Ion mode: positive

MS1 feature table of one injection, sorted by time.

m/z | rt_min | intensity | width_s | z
124.085 | 17.32 | 1.4e1 | 9 | -
147.932 | 17.32 | 1.2e1 | 4 | -
564.557 | 17.33 | 4.2e1 | 4 | -
487.369 | 17.33 | 3.6e1 | 3 | -
565.539 | 17.33 | 3.3e1 | 3 | -
575.509 | 17.33 | 2.8e1 | 3 | -
103.959 | 17.33 | 2.4e1 | 18 | -
685.650 | 17.33 | 1.4e1 | 5 | -
301.165 | 17.33 | 9.1e0 | 3 | -
638.662 | 17.34 | 3.8e1 | 6 | -
692.687 | 17.34 | 3.7e1 | 6 | -
588.545 | 17.34 | 3.4e1 | 10 | -
413.266 | 17.34 | 3.1e1 | 3 | -
551.532 | 17.34 | 3.1e1 | 6 | -
539.523 | 17.34 | 2.8e1 | 10 | -
687.563 | 17.34 | 8.1e0 | 4 | -
500.414 | 17.34 | 6.6e0 | 5 | -
391.295 | 17.34 | 2.7e1 | 6 | -
527.534 | 17.34 | 1.3e1 | 3 | -
630.589 | 17.35 | 4.3e1 | 17 | -
603.558 | 17.35 | 3.6e1 | 6 | -
265.968 | 17.35 | 3.4e1 | 9 | -
548.513 | 17.35 | 3.0e1 | 4 | -
441.308 | 17.35 | 1.5e1 | 2 | -
567.566 | 17.36 | 2.7e1 | 4 | -
521.486 | 17.36 | 2.1e1 | 3 | -
726.685 | 17.36 | 1.6e1 | 3 | -
538.527 | 17.37 | 4.3e1 | 7 | -
604.584 | 17.37 | 4.2e1 | 5 | -
577.536 | 17.37 | 2.8e1 | 3 | -
583.598 | 17.37 | 2.2e1 | 6 | -
273.167 | 17.38 | 4.3e1 | 5 | -
524.518 | 17.38 | 3.7e1 | 13 | -
570.482 | 17.38 | 2.4e1 | 6 | -
493.456 | 17.38 | 1.4e1 | 5 | -
553.556 | 17.39 | 2.5e1 | 3 | -
170.096 | 17.39 | 1.4e1 | 3 | -
547.494 | 17.40 | 2.6e1 | 4 | -
558.495 | 17.40 | 2.0e1 | 6 | -
215.129 | 17.40 | 1.8e1 | 5 | -
648.628 | 17.41 | 4.4e1 | 5 | -
605.564 | 17.41 | 4.3e1 | 5 | -
629.569 | 17.41 | 2.3e1 | 6 | -
632.612 | 17.42 | 4.4e1 | 5 | -
146.983 | 17.42 | 4.0e1 | 7 | -
716.699 | 17.42 | 2.2e1 | 5 | -
535.485 | 17.42 | 1.8e1 | 7 | -
540.547 | 17.43 | 3.4e1 | 5 | -
577.547 | 17.43 | 2.8e1 | 3 | -
563.535 | 17.43 | 2.3e1 | 3 | -
523.501 | 17.43 | 1.8e1 | 6 | -
124.088 | 17.43 | 1.4e1 | 7 | -
749.426 | 17.44 | 3.6e1 | 3 | -
661.644 | 17.44 | 2.3e1 | 3 | -
569.446 | 17.44 | 1.9e1 | 6 | -
591.557 | 17.45 | 4.1e1 | 29 | -
534.504 | 17.45 | 3.0e1 | 5 | -
680.680 | 17.45 | 2.8e1 | 8 | -
339.348 | 17.45 | 2.5e1 | 8 | -
933.521 | 17.45 | 1.9e1 | 6 | -
675.680 | 17.45 | 1.5e1 | 3 | -
965.430 | 17.45 | 2.5e1 | 6 | -
102.095 | 17.45 | 1.4e1 | 4 | -
576.550 | 17.46 | 3.6e1 | 4 | -
605.572 | 17.46 | 3.3e1 | 4 | -
574.525 | 17.46 | 2.4e1 | 6 | -
391.283 | 17.46 | 1.7e1 | 10 | -
728.713 | 17.46 | 1.0e1 | 5 | -
607.586 | 17.47 | 3.4e1 | 4 | -
512.523 | 17.47 | 1.8e1 | 4 | -
533.478 | 17.47 | 1.6e1 | 6 | -
603.546 | 17.48 | 3.8e1 | 8 | -
562.544 | 17.48 | 3.7e1 | 4 | -
686.657 | 17.48 | 2.9e1 | 6 | -
644.601 | 17.49 | 3.3e1 | 5 | -
589.533 | 17.49 | 3.0e1 | 5 | -
494.468 | 17.49 | 1.9e1 | 4 | -
566.560 | 17.50 | 4.4e1 | 10 | -
553.542 | 17.50 | 4.4e1 | 4 | -
616.569 | 17.50 | 4.1e1 | 17 | -
610.619 | 17.50 | 3.9e1 | 4 | -
671.614 | 17.50 | 1.6e1 | 8 | -
555.563 | 17.50 | 1.4e1 | 5 | -
617.582 | 17.50 | 2.7e1 | 4 | -
560.512 | 17.50 | 2.7e1 | 8 | -
643.586 | 17.50 | 2.6e1 | 4 | -
147.935 | 17.50 | 1.9e1 | 6 | -
538.531 | 17.51 | 3.9e1 | 15 | -
662.639 | 17.51 | 3.0e1 | 4 | -
672.642 | 17.51 | 2.7e1 | 5 | -
149.937 | 17.51 | 1.1e1 | 4 | -
698.688 | 17.51 | 1.0e1 | 4 | -
646.609 | 17.52 | 4.1e1 | 5 | 1
602.560 | 17.52 | 4.1e1 | 6 | -
548.511 | 17.52 | 3.4e1 | 7 | -
577.552 | 17.52 | 2.8e1 | 5 | -
508.489 | 17.52 | 2.6e1 | 7 | -
559.501 | 17.52 | 2.3e1 | 4 | -
696.669 | 17.52 | 2.1e1 | 2 | -
707.635 | 17.52 | 1.5e1 | 4 | -
